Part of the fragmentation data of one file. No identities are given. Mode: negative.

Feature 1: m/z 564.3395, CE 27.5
{"mz": [61.9883], "intensity": [100]}

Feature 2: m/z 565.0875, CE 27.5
{"mz": [116.9285], "intensity": [100]}

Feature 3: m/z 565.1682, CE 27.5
{"mz": [502.1721,340.1192,61.9883], "intensity": [7,10,100]}

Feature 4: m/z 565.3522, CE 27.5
{"mz": [551.0035,357.0991,290.9250,278.1534,229.1449,137.0244], "intensity": [100,77,99,77,95,89]}

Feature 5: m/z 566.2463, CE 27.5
{"mz": [61.9883], "intensity": [100]}

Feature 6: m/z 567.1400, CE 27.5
{"mz": [96.9600], "intensity": [100]}

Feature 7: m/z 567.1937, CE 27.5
{"mz": [191.0563], "intensity": [100]}

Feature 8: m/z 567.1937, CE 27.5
{"mz": [191.0563], "intensity": [100]}

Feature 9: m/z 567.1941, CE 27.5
{"mz": [191.0563], "intensity": [100]}

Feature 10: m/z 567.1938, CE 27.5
{"mz": [191.0563], "intensity": [100]}

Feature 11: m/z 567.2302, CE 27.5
{"mz": [103.0037,59.0138], "intensity": [100,41]}

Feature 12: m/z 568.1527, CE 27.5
{"mz": [191.0564], "intensity": [100]}

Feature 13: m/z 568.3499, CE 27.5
{"mz": [332.1412,279.2331,217.8894,59.0140,50.9814], "intensity": [7,100,7,6,5]}

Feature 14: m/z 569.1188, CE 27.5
{"mz": [96.9600,59.0139], "intensity": [100,5]}

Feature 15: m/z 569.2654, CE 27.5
{"mz": [116.9285], "intensity": [100]}

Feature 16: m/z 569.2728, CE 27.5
{"mz": [61.9883], "intensity": [100]}

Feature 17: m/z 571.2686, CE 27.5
{"mz": [113.0244], "intensity": [100]}

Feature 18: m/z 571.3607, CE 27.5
{"mz": [61.9883], "intensity": [100]}

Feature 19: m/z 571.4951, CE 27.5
{"mz": [241.2175], "intensity": [100]}

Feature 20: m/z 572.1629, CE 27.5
{"mz": [113.0244], "intensity": [100]}

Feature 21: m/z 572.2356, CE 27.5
{"mz": [210.0773,124.0404,94.0297], "intensity": [57,100,11]}

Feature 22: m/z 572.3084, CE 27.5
{"mz": [186.1136,125.0972], "intensity": [100,27]}

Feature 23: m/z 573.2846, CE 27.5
{"mz": [573.2841,61.9884,59.0139], "intensity": [100,6,5]}

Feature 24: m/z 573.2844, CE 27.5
{"mz": [277.2174,113.0244], "intensity": [5,100]}

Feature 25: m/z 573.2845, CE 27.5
{"mz": [573.2897,417.2163,185.9534,59.0139], "intensity": [25,25,24,100]}

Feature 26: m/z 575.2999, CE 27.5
{"mz": [575.2995,366.0902,279.2323,116.0974,113.0244,59.0140], "intensity": [100,5,6,5,6,6]}

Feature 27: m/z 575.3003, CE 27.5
{"mz": [575.3014,279.2334,255.2332,82.9196], "intensity": [100,84,28,21]}

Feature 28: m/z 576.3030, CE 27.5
{"mz": [61.9883], "intensity": [100]}

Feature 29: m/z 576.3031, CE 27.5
{"mz": [61.9883], "intensity": [100]}

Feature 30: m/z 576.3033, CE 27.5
{"mz": [61.9883], "intensity": [100]}

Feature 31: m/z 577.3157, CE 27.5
{"mz": [577.3129,252.3081,166.0238,61.9884], "intensity": [100,21,19,48]}

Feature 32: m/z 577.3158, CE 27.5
{"mz": [577.3112,524.8490,225.0083,126.1441,80.9650,71.0138,61.9885,59.0138], "intensity": [100,9,12,8,18,14,7,18]}

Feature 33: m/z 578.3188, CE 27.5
{"mz": [61.9883], "intensity": [100]}

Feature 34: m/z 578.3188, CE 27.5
{"mz": [61.9883], "intensity": [100]}

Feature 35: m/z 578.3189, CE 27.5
{"mz": [75.0087,61.9883], "intensity": [5,100]}

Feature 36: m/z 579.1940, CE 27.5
{"mz": [153.0194,109.0295], "intensity": [100,50]}

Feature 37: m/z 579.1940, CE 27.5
{"mz": [153.0194,109.0295], "intensity": [100,50]}

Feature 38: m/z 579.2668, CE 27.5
{"mz": [191.0563], "intensity": [100]}

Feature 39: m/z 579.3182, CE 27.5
{"mz": [59.0138], "intensity": [100]}

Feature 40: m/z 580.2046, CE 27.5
{"mz": [133.0143,115.0036,71.0137], "intensity": [100,38,8]}

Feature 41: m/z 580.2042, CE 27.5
{"mz": [133.0142,115.0036,71.0137], "intensity": [100,38,9]}

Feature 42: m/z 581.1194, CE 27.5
{"mz": [96.9600], "intensity": [100]}

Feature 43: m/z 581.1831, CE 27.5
{"mz": [581.1837,236.9264,235.9179,205.9081,196.8952,181.9079,180.9001,179.8922,171.0065,152.9960,116.9285,115.9207,100.9337,78.9590], "intensity": [100,15,9,11,24,9,22,22,9,25,23,18,9,34]}

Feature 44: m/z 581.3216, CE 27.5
{"mz": [507.3186,506.3169,505.3130,282.2421,281.2390,280.2366,279.2328,80.9651,78.9591,61.9883], "intensity": [29,5,5,9,13,23,11,5,5,100]}

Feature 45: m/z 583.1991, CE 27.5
{"mz": [583.1987,255.2335,236.9255,235.9189,205.9080,196.8950,180.9001,179.8923,178.8842,152.9959,116.9285,115.9206,100.9336,78.9590], "intensity": [100,11,14,9,7,25,15,16,6,31,19,15,9,27]}

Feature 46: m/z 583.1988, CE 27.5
{"mz": [583.1987,255.2324,236.9265,227.0025,196.8950,181.9077,180.8998,179.8921,152.9959,116.9284,115.9208,82.9610,80.9652,78.9589], "intensity": [100,11,11,9,28,9,16,16,22,18,23,13,18,34]}

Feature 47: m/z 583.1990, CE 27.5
{"mz": [583.1996,291.1968,255.2325,236.9267,235.9184,196.8952,181.9078,180.9000,179.8924,152.9961,116.9286,115.9208,100.9336,78.9590], "intensity": [100,16,7,10,7,22,11,17,16,25,17,21,10,32]}

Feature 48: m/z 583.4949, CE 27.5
{"mz": [253.2175], "intensity": [100]}

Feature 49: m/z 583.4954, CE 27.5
{"mz": [253.2175], "intensity": [100]}

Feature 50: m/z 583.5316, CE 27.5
{"mz": [253.2175], "intensity": [100]}

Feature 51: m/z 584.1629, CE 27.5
{"mz": [521.1677,61.9883], "intensity": [7,100]}

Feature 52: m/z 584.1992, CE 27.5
{"mz": [61.9883], "intensity": [100]}

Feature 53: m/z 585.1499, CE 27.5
{"mz": [96.9600], "intensity": [100]}

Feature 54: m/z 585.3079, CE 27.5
{"mz": [585.3099,163.0402,119.0502,59.0139], "intensity": [6,92,100,5]}

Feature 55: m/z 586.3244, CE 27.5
{"mz": [61.9883], "intensity": [100]}

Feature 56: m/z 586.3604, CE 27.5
{"mz": [61.9883], "intensity": [100]}

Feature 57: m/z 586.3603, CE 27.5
{"mz": [61.9883], "intensity": [100]}

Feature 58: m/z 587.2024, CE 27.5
{"mz": [96.9600], "intensity": [100]}

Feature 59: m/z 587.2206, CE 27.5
{"mz": [191.0563], "intensity": [100]}

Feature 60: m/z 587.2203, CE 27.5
{"mz": [191.0564], "intensity": [100]}

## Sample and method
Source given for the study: Coptis chinensis
Instrument: Q Exactive
Title: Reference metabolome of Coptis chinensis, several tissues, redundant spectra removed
